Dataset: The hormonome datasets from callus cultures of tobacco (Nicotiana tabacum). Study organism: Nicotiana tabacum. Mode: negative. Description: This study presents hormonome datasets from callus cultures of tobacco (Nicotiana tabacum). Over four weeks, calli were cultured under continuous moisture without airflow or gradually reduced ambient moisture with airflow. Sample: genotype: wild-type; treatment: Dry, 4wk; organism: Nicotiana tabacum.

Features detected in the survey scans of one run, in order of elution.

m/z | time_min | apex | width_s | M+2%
331.192 | 17.18 | 1.6e3 | 3 | -
333.100 | 17.19 | 2.0e3 | 6 | -
331.119 | 17.21 | 1.1e4 | 10 | -
333.111 | 17.24 | 2.2e3 | 15 | -
331.250 | 17.25 | 1.5e4 | 6 | -
333.147 | 17.26 | 6.4e3 | 9 | -
333.183 | 17.28 | 3.0e3 | 5 | -
331.047 | 17.29 | 1.2e3 | 3 | -
331.167 | 17.30 | 5.3e3 | 6 | -
333.245 | 17.33 | 1.7e3 | 2 | -
333.192 | 17.37 | 5.6e4 | 10 | -
331.193 | 17.39 | 1.6e3 | 4 | -
331.095 | 17.39 | 1.3e3 | 2 | -
331.203 | 17.41 | 8.4e3 | 10 | -
333.031 | 17.44 | 7.1e3 | 10 | -
333.207 | 17.45 | 2.6e3 | 4 | -
331.000 | 17.46 | 1.2e4 | 89 | -
333.245 | 17.49 | 8.5e3 | 9 | -
331.240 | 17.49 | 1.2e6 | 8 | -
333.183 | 17.51 | 2.1e3 | 11 | -
333.120 | 17.54 | 2.3e3 | 15 | -
333.208 | 17.54 | 1.9e3 | 4 | -
331.131 | 17.56 | 1.8e3 | 2 | -
331.192 | 17.58 | 5.1e3 | 5 | -
331.095 | 17.61 | 1.1e3 | 4 | -
333.090 | 17.66 | 1.7e3 | 5 | -
333.120 | 17.71 | 3.2e3 | 4 | -
333.229 | 17.76 | 1.9e3 | 5 | -
333.147 | 17.78 | 2.1e3 | 9 | -
333.120 | 17.80 | 2.6e3 | 7 | -
333.182 | 17.81 | 2.4e3 | 14 | -
331.192 | 17.82 | 2.9e3 | 9 | -
333.100 | 17.87 | 1.9e3 | 3 | -
331.203 | 17.90 | 4.4e4 | 9 | -
333.152 | 17.96 | 7.2e3 | 7 | -
333.168 | 17.98 | 1.7e6 | 9 | -
331.095 | 17.99 | 2.0e3 | 9 | -
331.250 | 18.01 | 1.3e4 | 12 | -
331.192 | 18.01 | 2.5e3 | 4 | -
333.120 | 18.05 | 2.1e3 | 9 | -
331.167 | 18.06 | 6.2e3 | 9 | -
333.100 | 18.08 | 2.3e3 | 3 | -
331.192 | 18.12 | 1.9e3 | 2 | -
333.229 | 18.15 | 1.9e3 | 4 | -
333.099 | 18.15 | 1.5e3 | 2 | -
331.147 | 18.16 | 1.3e3 | 2 | -
331.240 | 18.17 | 1.9e3 | 4 | -
333.111 | 18.17 | 1.6e3 | 3 | -
331.192 | 18.18 | 1.4e3 | 2 | -
333.120 | 18.21 | 1.5e3 | 2 | -
333.100 | 18.22 | 2.0e3 | 3 | -
333.075 | 18.25 | 3.0e3 | 9 | -
333.207 | 18.25 | 2.3e3 | 5 | -
331.177 | 18.27 | 7.5e4 | 12 | -
333.157 | 18.27 | 6.0e3 | 22 | -
331.153 | 18.28 | 2.9e4 | 10 | -
333.111 | 18.31 | 1.4e3 | 3 | -
333.182 | 18.33 | 1.8e3 | 5 | -
333.208 | 18.34 | 3.0e3 | 6 | -
331.240 | 18.36 | 2.5e3 | 15 | -
331.167 | 18.36 | 2.1e3 | 9 | -
333.147 | 18.37 | 1.5e3 | 3 | -
331.131 | 18.38 | 1.8e3 | 6 | -
331.083 | 18.40 | 2.0e3 | 5 | -
331.192 | 18.42 | 2.7e3 | 5 | -
333.192 | 18.42 | 7.5e4 | 8 | -
331.192 | 18.47 | 2.0e3 | 3 | -
331.095 | 18.47 | 1.3e3 | 3 | -
333.219 | 18.47 | 2.0e3 | 3 | -
333.120 | 18.49 | 3.2e3 | 14 | -
322.151 | 18.53 | 5.7e3 | 5 | -
322.130 | 18.56 | 1.5e3 | 4 | -
322.203 | 18.62 | 2.1e3 | 3 | -
328.149 | 18.62 | 5.2e3 | 13 | -
322.094 | 18.71 | 1.3e3 | 6 | -
328.168 | 18.77 | 1.4e3 | 2 | -
328.120 | 18.79 | 4.1e3 | 25 | -
328.197 | 18.80 | 2.4e3 | 4 | -
328.223 | 18.84 | 5.3e5 | 10 | -
322.151 | 18.84 | 1.1e3 | 2 | -
322.175 | 18.85 | 5.4e3 | 33 | -
328.196 | 18.89 | 1.0e3 | 2 | -
322.188 | 18.93 | 5.0e3 | 9 | -
322.138 | 18.95 | 2.7e3 | 5 | -
322.203 | 19.03 | 2.6e3 | 15 | -
328.175 | 19.04 | 7.3e3 | 8 | -
328.120 | 19.10 | 3.1e3 | 28 | -
322.138 | 19.19 | 3.3e3 | 7 | -
322.167 | 19.21 | 5.9e3 | 9 | -
322.094 | 19.21 | 1.7e3 | 6 | -
322.152 | 19.30 | 1.2e3 | 2 | -
322.130 | 19.33 | 1.7e3 | 9 | -
328.168 | 19.35 | 1.4e3 | 3 | -
328.148 | 19.35 | 1.7e3 | 2 | -
322.175 | 19.46 | 5.8e3 | 24 | -
328.249 | 19.50 | 1.1e4 | 2 | -
322.107 | 19.51 | 3.5e3 | 8 | -
328.223 | 19.53 | 4.8e6 | 8 | -
322.203 | 19.54 | 1.7e5 | 9 | -
328.186 | 19.56 | 2.8e4 | 15 | -
328.239 | 19.56 | 2.1e4 | 9 | -
328.140 | 19.62 | 4.5e3 | 6 | -
322.151 | 19.65 | 1.2e3 | 2 | -
322.130 | 19.68 | 2.2e3 | 4 | -
322.092 | 19.72 | 2.9e3 | 7 | -
328.089 | 19.75 | 1.6e3 | 2 | -
328.120 | 19.80 | 4.7e3 | 5 | -
328.177 | 19.82 | 2.1e3 | 20 | -
328.168 | 19.84 | 9.4e2 | 3 | -
322.151 | 19.88 | 1.5e3 | 5 | -
322.212 | 19.94 | 2.9e3 | 8 | -
322.188 | 19.95 | 7.2e3 | 9 | -
328.149 | 20.02 | 3.5e3 | 13 | -
328.140 | 20.04 | 4.8e3 | 12 | -
322.136 | 20.05 | 2.2e4 | 9 | -
328.177 | 20.06 | 2.5e3 | 14 | -
328.120 | 20.10 | 2.2e3 | 8 | -
328.104 | 20.10 | 1.4e3 | 4 | -
322.167 | 20.12 | 2.3e3 | 8 | -
322.203 | 20.21 | 2.2e3 | 4 | -
322.167 | 20.22 | 2.4e3 | 4 | -
328.213 | 20.27 | 2.3e3 | 3 | -
322.166 | 20.29 | 1.5e3 | 2 | -
322.203 | 20.33 | 1.6e3 | 5 | -
328.053 | 20.34 | 1.3e3 | 2 | -
322.212 | 20.35 | 1.6e3 | 6 | -
322.203 | 20.40 | 1.6e3 | 2 | -
328.213 | 20.42 | 1.7e3 | 2 | -
322.115 | 20.45 | 1.6e3 | 3 | -
